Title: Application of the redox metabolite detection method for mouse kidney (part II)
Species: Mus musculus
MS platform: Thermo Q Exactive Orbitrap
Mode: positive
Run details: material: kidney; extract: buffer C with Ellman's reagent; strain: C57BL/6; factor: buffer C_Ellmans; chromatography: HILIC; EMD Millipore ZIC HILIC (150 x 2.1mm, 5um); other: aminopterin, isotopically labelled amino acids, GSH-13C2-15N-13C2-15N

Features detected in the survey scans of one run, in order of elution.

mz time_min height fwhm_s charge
119.058 9.76 1.1e6 19 -
262.103 9.76 5.7e5 15 -
421.111 9.76 5.2e5 15 -
423.075 9.76 3.7e5 12 -
516.152 9.76 3.2e5 15 -
249.108 9.76 2.9e5 22 -
100.112 9.76 2.9e5 22 -
528.055 9.76 2.6e5 22 -
158.045 9.76 2.6e5 16 -
217.060 9.76 2.5e5 10 -
115.123 9.76 1.6e5 60 -
339.108 9.79 8.0e5 13 -
346.197 9.79 5.7e5 15 -
775.135 9.79 4.6e5 12 -
742.106 9.79 4.5e5 15 -
250.093 9.79 4.1e5 18 -
242.059 9.79 3.2e5 12 -
409.153 9.79 2.2e5 12 -
319.040 9.79 1.2e5 10 -
214.082 9.81 2.4e5 16 -
340.186 9.81 1.5e5 20 -
527.051 9.84 1.3e6 20 -
427.106 9.84 7.8e5 12 -
417.187 9.84 7.1e5 16 -
230.991 9.84 5.3e5 18 -
264.047 9.84 4.5e5 22 -
483.054 9.84 4.4e5 15 -
441.176 9.84 3.3e5 12 -
118.027 9.84 2.2e5 12 -
183.733 9.84 1.7e5 12 -
306.075 9.86 8.8e5 19 -
86.096 9.86 5.9e5 10 -
156.042 9.86 5.4e5 16 -
285.119 9.86 5.0e5 18 -
252.108 9.86 4.9e5 15 -
967.099 9.86 4.4e5 13 -
187.001 9.86 4.2e5 20 -
710.117 9.86 4.1e5 12 -
71.073 9.86 2.7e5 18 -
306.129 9.86 2.5e5 30 -
376.027 9.86 2.3e5 15 -
407.115 9.86 2.1e5 12 -
139.055 9.86 2.1e5 12 -
80.973 9.86 2.1e5 21 -
248.053 9.86 2.0e5 12 -
91.769 9.86 1.9e5 16 -
299.100 9.86 1.7e5 19 -
743.145 9.88 3.3e5 15 -
340.028 9.88 3.0e5 25 -
184.415 9.88 1.9e5 12 -
184.060 9.91 1.3e6 13 -
499.240 9.91 9.0e5 12 1
271.103 9.91 8.8e5 18 -
531.136 9.91 7.4e5 16 -
74.024 9.91 6.7e5 15 -
184.058 9.91 5.8e5 18 -
263.049 9.91 5.4e5 18 -
184.095 9.91 5.1e5 17 -
582.061 9.91 4.0e5 18 -
222.029 9.91 3.2e5 18 -
631.113 9.91 3.2e5 9 -
395.161 9.91 2.6e5 13 -
378.069 9.93 1.2e6 7 -
292.113 9.93 1.2e6 15 1
184.138 9.93 1.1e6 10 -
966.104 9.93 8.9e5 15 -
184.087 9.93 8.7e5 18 -
345.105 9.93 6.2e5 15 -
184.055 9.93 5.8e5 16 -
184.044 9.93 5.5e5 6 -
144.065 9.93 5.3e5 18 -
184.100 9.93 4.5e5 18 -
364.073 9.93 2.8e5 9 -
164.074 9.93 2.1e5 12 -
410.058 9.93 1.8e5 7 -
144.982 9.96 9.4e5 133 -
190.047 9.96 8.1e5 12 -
113.107 9.96 5.4e5 109 -
328.125 9.96 4.5e5 15 -
302.063 9.96 3.5e5 16 -
102.128 9.96 3.1e5 62 -
416.053 9.96 2.9e5 7 -
329.182 9.96 2.4e5 10 -
364.063 9.96 2.4e5 8 -
643.092 9.96 2.4e5 9 -
113.071 9.96 2.2e5 9 -
381.186 9.96 2.1e5 12 -
315.130 9.96 1.9e5 12 -
218.150 9.98 1.0e6 15 -
345.034 9.98 9.1e5 12 -
356.087 9.98 9.0e5 12 -
611.102 9.98 5.1e5 10 -
97.991 9.98 4.5e5 40 -
367.016 9.98 3.1e5 10 -
296.160 9.98 2.5e5 13 -
321.165 9.98 2.2e5 11 -
155.010 9.98 2.1e5 9 -
458.080 10.01 3.8e5 9 -
250.998 10.01 3.8e5 14 -
622.033 10.01 3.4e5 11 -
600.050 10.01 3.0e5 11 -
704.578 10.01 2.1e5 70 -
458.178 10.01 1.7e5 13 -
450.005 10.01 1.5e5 12 -
342.140 10.01 1.4e5 9 -
361.153 10.01 1.2e5 10 -
218.078 10.04 6.9e5 9 -
310.113 10.04 6.6e5 12 -
497.057 10.04 5.3e5 10 -
855.066 10.04 3.9e5 9 -
482.198 10.04 3.8e5 14 -
302.182 10.04 3.1e5 12 -
508.109 10.04 3.0e5 12 -
284.052 10.04 2.6e5 20 -
519.039 10.04 2.6e5 9 -
307.149 10.04 2.1e5 17 -
749.281 10.04 2.1e5 19 -
145.061 10.04 2.1e5 17 -
355.074 10.04 2.0e5 11 -
468.016 10.04 2.0e5 13 -
399.235 10.04 1.9e5 18 -
216.098 10.04 1.8e5 20 -
598.000 10.04 1.4e5 16 -
537.166 10.04 1.4e5 73 -
272.124 10.04 1.2e5 8 -
434.335 10.04 8.6e4 19 -
450.019 10.08 9.9e5 14 1
275.052 10.08 8.8e5 15 -
360.150 10.08 8.4e5 21 -
164.055 10.08 6.7e5 18 -
339.070 10.08 4.5e5 12 -
146.980 10.08 4.4e5 158 -
336.140 10.08 4.2e5 14 -
246.156 10.08 3.6e5 24 -
752.073 10.08 3.2e5 12 -
457.169 10.08 2.9e5 14 -
388.181 10.08 1.9e5 22 -
243.108 10.08 1.7e5 13 -
358.135 10.08 1.7e5 9 -
308.127 10.08 1.6e5 11 -
200.164 10.08 1.5e5 555 -
199.169 10.08 1.4e5 46 -
260.124 10.08 1.0e5 15 -
171.099 10.08 9.7e4 15 -
138.055 10.11 5.6e5 15 -
202.107 10.11 4.8e5 11 -
97.028 10.11 4.6e5 15 -
342.069 10.11 3.8e5 13 -
238.092 10.11 3.6e5 18 -
213.016 10.11 3.3e5 14 -
649.079 10.11 2.4e5 9 -
483.150 10.11 2.2e5 11 -
246.145 10.11 2.2e5 16 -
350.156 10.11 2.2e5 13 -
322.066 10.11 2.0e5 11 -
373.173 10.11 1.8e5 9 -
315.058 10.11 1.8e5 13 -
671.060 10.11 1.5e5 11 -
328.011 10.11 1.3e5 47 -
330.008 10.11 1.3e5 41 -
443.129 10.11 1.3e5 11 -
806.568 10.11 9.3e4 13 -
162.112 10.15 1.1e6 17 -
281.149 10.15 7.8e5 17 1
347.025 10.15 7.3e5 15 -
348.213 10.15 7.3e5 17 1
277.116 10.15 4.8e5 15 -
228.071 10.15 4.1e5 19 -
345.142 10.15 3.6e5 15 -
210.196 10.15 3.5e5 157 -
625.115 10.15 2.4e5 15 -
168.065 10.15 1.8e5 19 -
320.052 10.15 1.6e5 11 -
259.092 10.15 1.6e5 11 -
293.134 10.15 1.5e5 13 -
617.180 10.15 1.5e5 35 -
954.105 10.15 1.4e5 11 -
336.087 10.15 1.4e5 25 -
273.156 10.15 1.3e5 13 -
370.101 10.15 1.1e5 9 -
420.163 10.19 1.1e6 17 1
298.052 10.19 1.0e6 22 -
630.071 10.19 8.6e5 15 1
210.061 10.19 8.3e5 23 -
112.050 10.19 5.7e5 13 -
192.050 10.19 5.7e5 27 -
188.055 10.19 5.3e5 13 -
84.044 10.19 4.7e5 11 -
288.155 10.19 4.4e5 17 -
245.562 10.19 3.1e5 15 -
405.009 10.19 3.0e5 15 -
422.036 10.19 2.9e5 15 -
298.101 10.19 2.8e5 13 -
264.039 10.19 2.4e5 11 -
142.050 10.19 2.4e5 15 -
360.061 10.19 2.2e5 13 -
242.078 10.19 2.0e5 13 -
263.160 10.19 1.3e5 27 -
319.161 10.19 1.3e5 15 -
157.133 10.19 1.3e5 50 -
227.064 10.19 1.2e5 13 -
131.034 10.19 1.1e5 24 -
188.032 10.19 1.1e5 13 -
123.040 10.19 1.0e5 26 -
251.185 10.19 1.0e5 50 -
428.176 10.22 5.3e5 17 1
511.097 10.22 5.2e5 15 1
171.005 10.22 3.9e5 15 -
615.154 10.22 3.6e5 13 -
324.059 10.22 2.6e5 15 -
330.202 10.22 2.5e5 15 -
652.053 10.22 1.8e5 17 -
256.102 10.22 1.7e5 17 -
333.202 10.22 1.6e5 13 -
304.107 10.22 1.5e5 17 -
248.124 10.22 1.5e5 15 -
148.080 10.22 1.4e5 16 -
342.213 10.22 1.4e5 11 -
192.987 10.22 1.2e5 9 -
361.073 10.22 1.0e5 9 -
274.176 10.22 1.0e5 11 -
495.139 10.22 9.5e4 26 -
135.080 10.22 8.3e4 11 -
191.066 10.26 1.2e6 13 -
357.122 10.26 9.0e5 19 -
282.118 10.26 5.9e5 15 -
260.053 10.26 3.3e5 11 -
305.145 10.26 3.3e5 15 -
271.129 10.26 2.7e5 13 -
544.457 10.26 2.4e5 54 -
281.116 10.26 2.3e5 13 -
488.395 10.26 2.1e5 71 -
385.146 10.26 2.0e5 13 -
357.080 10.26 1.9e5 13 -
237.108 10.26 1.6e5 42 -
333.166 10.26 1.4e5 15 -
205.118 10.26 1.1e5 15 -
436.342 10.26 1.1e5 47 -
438.172 10.26 1.0e5 9 -
213.048 10.26 9.5e4 11 -
72.081 10.26 9.1e4 9 -
341.107 10.29 1.2e6 11 1
256.094 10.29 1.2e6 39 -
126.103 10.29 1.1e6 26 1
484.111 10.29 7.7e5 15 -
303.166 10.29 6.3e5 13 -
451.240 10.29 4.3e5 15 1
233.026 10.29 3.9e5 19 -
450.158 10.29 3.0e5 15 -
358.208 10.29 2.5e5 19 -
276.155 10.29 2.2e5 15 -
277.046 10.29 2.1e5 13 -
217.191 10.29 2.0e5 22 -
371.229 10.29 1.8e5 13 -
303.112 10.29 1.4e5 11 -
302.098 10.29 1.3e5 13 -
320.145 10.29 1.3e5 13 -
274.103 10.29 1.2e5 17 -
288.119 10.29 1.2e5 28 -
309.181 10.29 1.1e5 15 -
289.175 10.29 1.1e5 11 -
172.072 10.29 9.6e4 15 -
165.088 10.29 7.9e4 11 -
231.097 10.33 1.2e6 15 -
146.165 10.33 3.8e5 13 -
318.129 10.33 3.8e5 19 -
527.158 10.33 3.8e5 17 -
365.105 10.33 3.5e5 28 -
295.150 10.33 3.2e5 17 -
267.133 10.33 3.0e5 17 -
332.156 10.33 3.0e5 15 -
376.171 10.33 2.9e5 11 -
300.166 10.33 2.9e5 17 -
375.224 10.33 2.5e5 15 -
241.118 10.33 2.3e5 11 -
286.095 10.33 2.0e5 22 -
170.012 10.33 1.7e5 15 -
439.142 10.33 1.5e5 11 -
235.038 10.33 1.5e5 17 -
301.150 10.33 1.5e5 11 -
367.121 10.33 1.4e5 9 -
387.152 10.33 1.1e5 9 -
776.084 10.33 1.1e5 11 -
245.074 10.33 1.1e5 13 -
332.193 10.33 1.1e5 17 -
326.171 10.33 1.0e5 15 -
317.145 10.33 1.0e5 13 -
500.086 10.33 9.2e4 9 -
433.193 10.33 9.0e4 11 -
203.183 10.33 8.4e4 9 -
285.155 10.36 1.2e6 13 1
697.102 10.36 8.1e5 11 1
206.113 10.36 4.7e5 17 -
332.145 10.36 3.4e5 17 -
427.032 10.36 2.7e5 15 -
287.135 10.36 2.7e5 15 -
231.026 10.36 2.6e5 17 -
719.084 10.36 2.5e5 11 -
290.084 10.36 2.0e5 13 -
868.138 10.36 1.3e5 15 -
239.149 10.36 1.3e5 15 -
304.150 10.36 1.2e5 9 -
393.018 10.36 1.2e5 9 -
234.077 10.36 1.1e5 15 -
288.191 10.36 9.1e4 9 -
283.140 10.40 1.0e6 13 -
241.031 10.40 9.0e5 13 -
337.160 10.40 6.8e5 15 -
138.049 10.40 2.2e5 15 -
324.191 10.40 2.0e5 13 -
271.140 10.40 1.9e5 15 -
275.171 10.40 1.7e5 11 -
387.010 10.40 1.6e5 11 -
369.213 10.40 1.3e5 9 -
296.160 10.40 1.1e5 17 -
467.187 10.40 9.8e4 13 -
233.067 10.40 9.7e4 13 -
314.171 10.40 7.9e4 24 -
289.150 10.44 1.3e6 15 1
321.129 10.44 1.3e6 15 1
512.056 10.44 6.5e5 11 -
394.112 10.44 5.8e5 13 1
309.165 10.44 4.8e5 15 -
284.196 10.44 3.0e5 50 -
292.114 10.44 2.7e5 15 -
176.164 10.44 2.7e5 28 -
233.042 10.44 2.5e5 13 -
437.203 10.44 2.3e5 9 -
241.048 10.44 2.3e5 15 -
298.176 10.44 1.9e5 11 -
257.124 10.44 1.8e5 11 -
388.124 10.44 1.6e5 11 -
253.008 10.44 1.6e5 17 -
257.097 10.44 1.3e5 30 -
532.121 10.44 1.3e5 13 -
304.114 10.44 1.3e5 11 -
139.018 10.44 1.1e5 26 -
329.182 10.44 9.5e4 28 -
255.134 10.44 9.4e4 11 -
310.176 10.44 9.0e4 11 -
314.134 10.44 8.9e4 13 -
128.107 10.44 8.6e4 30 -
349.135 10.47 8.0e5 24 1
278.098 10.47 5.9e5 13 -
631.093 10.47 5.6e5 9 -
362.155 10.47 5.0e5 15 -
220.003 10.47 4.7e5 19 -
248.087 10.47 4.2e5 26 -
272.089 10.47 4.1e5 15 -
353.207 10.47 2.3e5 13 -
398.156 10.47 2.3e5 11 -
653.074 10.47 2.2e5 9 -
352.114 10.47 2.1e5 17 -
569.056 10.47 1.9e5 17 -
475.095 10.47 1.8e5 13 -
414.160 10.47 1.8e5 13 -
372.213 10.47 1.6e5 11 -
319.186 10.47 1.6e5 13 -
284.160 10.47 1.4e5 13 -
407.269 10.47 1.3e5 39 -
248.053 10.47 1.3e5 19 -
185.990 10.47 1.2e5 17 -
427.219 10.47 1.2e5 17 -
374.062 10.47 1.2e5 13 -
302.171 10.47 1.2e5 17 -
748.298 10.47 1.1e5 13 -
234.108 10.47 1.1e5 19 -
610.184 10.47 1.0e5 15 -
172.116 10.47 1.0e5 35 -
144.138 10.47 9.5e4 26 -
150.112 10.47 9.4e4 39 -
284.097 10.47 9.3e4 9 -
295.165 10.47 9.0e4 17 -
322.124 10.47 8.9e4 9 -
325.092 10.47 8.3e4 9 -
221.077 10.51 4.3e5 15 -
379.238 10.51 2.0e5 289 -
142.021 10.51 1.6e5 13 -
343.012 10.51 1.6e5 17 -
337.079 10.51 1.2e5 32 -
792.590 10.51 1.0e5 26 -
155.107 10.51 9.8e4 26 -
513.062 10.51 8.6e4 13 -
286.176 10.55 1.1e6 15 1
446.046 10.55 6.8e5 15 -
565.084 10.55 5.6e5 11 -
232.140 10.55 5.0e5 19 -
372.046 10.55 3.8e5 13 -
667.122 10.55 3.5e5 13 1
120.966 10.55 2.2e5 22 -
706.103 10.55 1.5e5 9 -
213.016 10.55 1.4e5 15 -
587.066 10.55 1.4e5 11 -
143.023 10.55 1.3e5 11 -
136.931 10.55 1.2e5 22 -
492.201 10.55 9.7e4 13 -
241.154 10.55 9.0e4 39 -
685.042 10.55 8.9e4 9 -
806.569 10.55 8.7e4 17 -
263.136 10.55 8.7e4 9 -
